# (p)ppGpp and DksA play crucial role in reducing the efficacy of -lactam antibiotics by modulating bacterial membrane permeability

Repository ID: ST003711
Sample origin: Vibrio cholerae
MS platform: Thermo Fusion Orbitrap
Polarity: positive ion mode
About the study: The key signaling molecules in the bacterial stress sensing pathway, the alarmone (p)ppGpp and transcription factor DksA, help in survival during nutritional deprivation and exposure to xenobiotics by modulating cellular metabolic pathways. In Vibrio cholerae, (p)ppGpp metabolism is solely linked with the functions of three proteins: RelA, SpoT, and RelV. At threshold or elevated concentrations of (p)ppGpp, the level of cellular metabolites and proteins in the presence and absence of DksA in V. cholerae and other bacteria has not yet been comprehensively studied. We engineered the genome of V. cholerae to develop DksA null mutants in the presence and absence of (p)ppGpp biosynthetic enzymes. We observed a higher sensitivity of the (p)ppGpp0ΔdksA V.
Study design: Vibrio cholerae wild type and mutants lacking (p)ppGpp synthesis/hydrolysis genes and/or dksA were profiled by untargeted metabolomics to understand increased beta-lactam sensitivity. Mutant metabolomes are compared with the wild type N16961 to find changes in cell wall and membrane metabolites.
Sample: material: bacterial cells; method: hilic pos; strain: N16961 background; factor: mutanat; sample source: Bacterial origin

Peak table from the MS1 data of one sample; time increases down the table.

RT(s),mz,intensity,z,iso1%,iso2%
1244,374.6860,9.3e3,-,-,-
1244,386.6940,7.9e3,-,-,-
1244,227.1948,5.9e3,-,-,-
1244,534.5590,5.7e3,-,-,-
1244,157.1700,5.4e3,-,-,-
1244,286.2378,4.8e3,-,-,-
1244,364.3422,4.5e3,-,-,-
1246,209.2013,7.3e3,-,-,-
1246,331.7618,6.5e3,-,-,-
1246,434.3127,5.4e3,-,-,-
1246,200.1839,4.9e3,-,-,-
1247,465.1438,5.5e3,-,-,-
1249,235.1905,4.7e3,-,-,-
1249,276.1959,4.4e3,-,-,-
1249,568.5385,4.4e3,-,-,-
1251,75.0999,4.3e3,-,-,-
1253,226.1914,4.3e4,-,-,-
1253,293.1960,5.0e3,-,-,-
1253,606.4652,4.7e3,-,-,-
1254,212.1183,1.0e4,-,-,-
1254,133.0860,4.4e3,-,-,-
1256,182.1903,1.5e4,-,-,-
1256,735.3701,5.8e3,-,-,-
1256,191.1179,4.2e3,-,-,-
1258,185.1648,1.8e4,-,-,-
1258,450.6102,5.1e3,-,-,-
1260,366.7251,4.6e3,-,-,-
1262,212.1757,1.7e4,-,-,-
1262,752.3332,5.5e3,-,-,-
1262,111.0918,4.5e3,-,-,-
1262,153.1387,4.3e3,-,-,-
1263,206.1540,8.5e3,-,-,-
1263,307.1904,5.3e3,-,-,-
1265,134.0635,5.7e3,-,-,-
1265,144.1213,4.4e3,-,-,-
1265,540.4471,4.3e3,-,-,-
1265,631.4868,4.2e3,-,-,-
1267,184.1444,2.7e4,1,12,-
1267,155.1543,7.0e3,-,-,-
1267,192.1747,6.0e3,-,-,-
1267,532.5325,5.7e3,-,-,-
1267,614.4502,5.4e3,-,-,-
1269,717.3987,6.0e3,-,-,-
1269,200.1839,5.5e3,-,-,-
1269,680.3976,5.0e3,-,-,-
1269,575.5256,4.8e3,-,-,-
1269,310.3105,4.3e3,-,-,-
1270,329.7646,5.8e3,-,-,-
1274,750.3362,4.6e3,-,-,-
1276,627.4923,7.5e3,-,-,-
1276,139.1231,5.5e3,-,-,-
1276,703.4217,5.2e3,-,-,-
1276,705.4194,5.1e3,-,-,-
1276,367.7048,4.7e3,-,-,-
1276,660.4287,4.4e3,-,-,-
1276,218.1539,4.2e3,-,-,-
1278,228.8130,5.2e3,-,-,-
1278,81.0449,5.0e3,-,-,-
1279,719.3958,7.8e3,-,-,-
1279,246.1601,6.4e3,-,-,-
1279,198.1601,5.9e3,-,-,-
1279,347.3158,4.9e3,-,-,-
1279,257.2476,4.3e3,-,-,-
1281,663.4354,5.9e3,-,-,-
1281,388.7315,5.9e3,-,-,-
1281,793.3281,4.4e3,-,-,-
1281,343.2244,4.4e3,-,-,-
1283,192.1383,1.5e4,-,-,-
1283,721.3932,6.2e3,-,-,-
1285,89.0599,6.0e3,-,-,-
1285,232.1445,5.3e3,-,-,-
1285,400.6415,5.2e3,-,-,-
1285,438.6313,5.0e3,-,-,-
1285,904.3895,4.7e3,-,-,-
1285,464.6614,4.6e3,-,-,-
1286,649.4582,6.2e3,-,-,-
1286,723.3910,4.4e3,-,-,-
1288,433.2416,5.1e3,-,-,-
1288,557.5542,4.6e3,-,-,-
1288,185.1478,4.4e3,-,-,-
1290,178.1227,3.1e4,-,-,-
1290,111.0918,4.9e3,-,-,-
1290,372.7575,4.6e3,-,-,-
1292,522.6197,4.9e3,-,-,-
1292,329.1726,4.7e3,-,-,-
1292,702.4130,4.4e3,-,-,-
1292,461.0567,4.2e3,-,-,-
1294,953.2007,5.6e3,-,-,-
1294,144.1384,5.4e3,-,-,-
1294,407.6917,4.5e3,-,-,-
1294,137.1074,4.3e3,-,-,-
1295,226.1591,5.4e3,-,-,-
1295,310.2599,5.1e3,-,-,-
1297,364.3421,4.7e3,-,-,-
1299,567.5364,6.2e3,-,-,-
1299,496.4211,4.9e3,-,-,-
1301,712.3455,5.4e3,-,-,-
1301,511.1942,4.6e3,-,-,-
1301,750.3359,4.3e3,-,-,-
1301,200.1839,4.2e3,-,-,-
